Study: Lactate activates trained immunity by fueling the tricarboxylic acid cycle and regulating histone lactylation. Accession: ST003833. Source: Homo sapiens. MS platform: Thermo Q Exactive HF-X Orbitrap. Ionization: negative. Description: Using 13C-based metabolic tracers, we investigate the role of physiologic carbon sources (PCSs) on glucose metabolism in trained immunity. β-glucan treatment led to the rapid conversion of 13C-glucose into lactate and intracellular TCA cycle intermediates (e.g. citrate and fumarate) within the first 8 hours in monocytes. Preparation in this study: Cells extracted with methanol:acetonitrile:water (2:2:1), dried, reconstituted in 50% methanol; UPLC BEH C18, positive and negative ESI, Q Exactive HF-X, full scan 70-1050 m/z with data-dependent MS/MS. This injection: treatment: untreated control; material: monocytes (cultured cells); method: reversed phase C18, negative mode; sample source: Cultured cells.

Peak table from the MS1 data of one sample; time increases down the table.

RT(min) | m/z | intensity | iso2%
8.87 | 625.264 | 1.9e3 | -
8.88 | 395.189 | 4.9e3 | -
8.88 | 495.293 | 3.6e3 | -
8.88 | 633.459 | 3.0e3 | -
8.88 | 435.242 | 2.5e3 | -
8.88 | 486.899 | 2.4e3 | -
8.88 | 635.192 | 2.2e3 | -
8.88 | 455.204 | 8.6e3 | -
8.88 | 647.531 | 3.0e3 | -
8.88 | 545.173 | 2.8e3 | -
8.90 | 439.190 | 1.0e4 | 32
8.90 | 429.161 | 4.7e3 | -
8.90 | 431.159 | 3.8e3 | -
8.90 | 413.156 | 3.3e3 | -
8.90 | 425.155 | 3.1e3 | -
8.90 | 636.478 | 2.8e3 | -
8.90 | 609.459 | 2.6e3 | -
8.90 | 443.188 | 2.3e3 | -
8.90 | 474.264 | 2.2e3 | -
8.90 | 587.510 | 2.0e3 | -
8.90 | 521.228 | 1.9e3 | -
8.90 | 403.172 | 1.3e4 | -
8.90 | 471.160 | 7.9e3 | -
8.90 | 477.188 | 4.6e3 | -
8.90 | 613.490 | 4.3e3 | -
8.90 | 565.244 | 4.1e3 | -
8.90 | 581.463 | 2.6e3 | -
8.90 | 609.418 | 2.6e3 | -
8.90 | 625.471 | 2.5e3 | -
8.90 | 431.259 | 2.0e3 | -
8.91 | 409.201 | 1.4e4 | -
8.91 | 592.247 | 1.3e4 | 34
8.91 | 401.124 | 1.2e4 | -
8.91 | 469.111 | 6.7e3 | -
8.91 | 441.116 | 6.0e3 | -
8.91 | 555.336 | 4.0e3 | -
8.91 | 426.190 | 3.8e3 | -
8.91 | 399.172 | 3.2e3 | -
8.91 | 509.103 | 2.9e3 | -
8.91 | 444.244 | 2.4e3 | -
8.91 | 541.243 | 2.4e3 | -
8.91 | 397.154 | 2.3e3 | -
8.91 | 581.351 | 2.0e3 | -
8.92 | 585.416 | 1.9e4 | -
8.92 | 611.433 | 1.8e4 | -
8.92 | 633.271 | 1.8e4 | -
8.92 | 522.176 | 6.3e3 | -
8.92 | 563.434 | 5.3e3 | -
8.92 | 553.285 | 5.3e3 | -
8.92 | 573.136 | 5.0e3 | -
8.92 | 606.333 | 3.7e3 | -
8.92 | 565.320 | 3.5e3 | -
8.92 | 477.250 | 2.8e3 | -
8.92 | 623.475 | 2.6e3 | -
8.92 | 537.215 | 2.5e3 | -
8.92 | 597.425 | 2.3e3 | -
8.92 | 401.195 | 2.3e3 | -
8.92 | 631.368 | 2.2e3 | -
8.92 | 595.133 | 1.8e3 | -
8.93 | 595.400 | 1.3e4 | -
8.93 | 611.396 | 1.1e4 | -
8.93 | 415.178 | 8.9e3 | -
8.93 | 448.194 | 7.7e3 | -
8.93 | 421.222 | 5.7e3 | -
8.93 | 556.328 | 5.6e3 | -
8.93 | 589.448 | 4.7e3 | -
8.93 | 596.336 | 4.6e3 | -
8.93 | 429.244 | 2.6e3 | -
8.93 | 468.274 | 2.5e3 | -
8.93 | 644.504 | 2.4e3 | -
8.93 | 479.133 | 2.4e3 | -
8.94 | 609.495 | 1.8e4 | -
8.94 | 489.162 | 1.6e4 | 38
8.94 | 615.373 | 1.5e4 | -
8.94 | 531.128 | 1.3e4 | -
8.94 | 407.242 | 1.1e4 | -
8.94 | 432.297 | 1.1e4 | -
8.94 | 599.117 | 9.7e3 | -
8.94 | 588.429 | 9.2e3 | -
8.94 | 645.385 | 7.6e3 | -
8.94 | 436.157 | 7.5e3 | -
8.94 | 641.485 | 7.3e3 | -
8.94 | 505.147 | 7.0e3 | -
8.94 | 417.213 | 6.3e3 | -
8.94 | 415.230 | 4.9e3 | -
8.94 | 393.227 | 4.5e3 | -
8.94 | 425.187 | 3.9e3 | -
8.94 | 421.101 | 3.9e3 | -
8.94 | 516.181 | 3.8e3 | -
8.94 | 643.501 | 3.6e3 | -
8.94 | 533.170 | 3.1e3 | -
8.94 | 415.187 | 3.0e3 | -
8.94 | 513.141 | 2.6e3 | -
8.94 | 429.195 | 2.6e3 | -
8.94 | 543.217 | 2.2e3 | -
8.94 | 529.643 | 2.1e3 | -
8.94 | 393.158 | 2.0e3 | -
8.94 | 601.159 | 1.9e3 | -
8.94 | 451.272 | 1.9e3 | -
8.94 | 537.147 | 1.8e3 | -
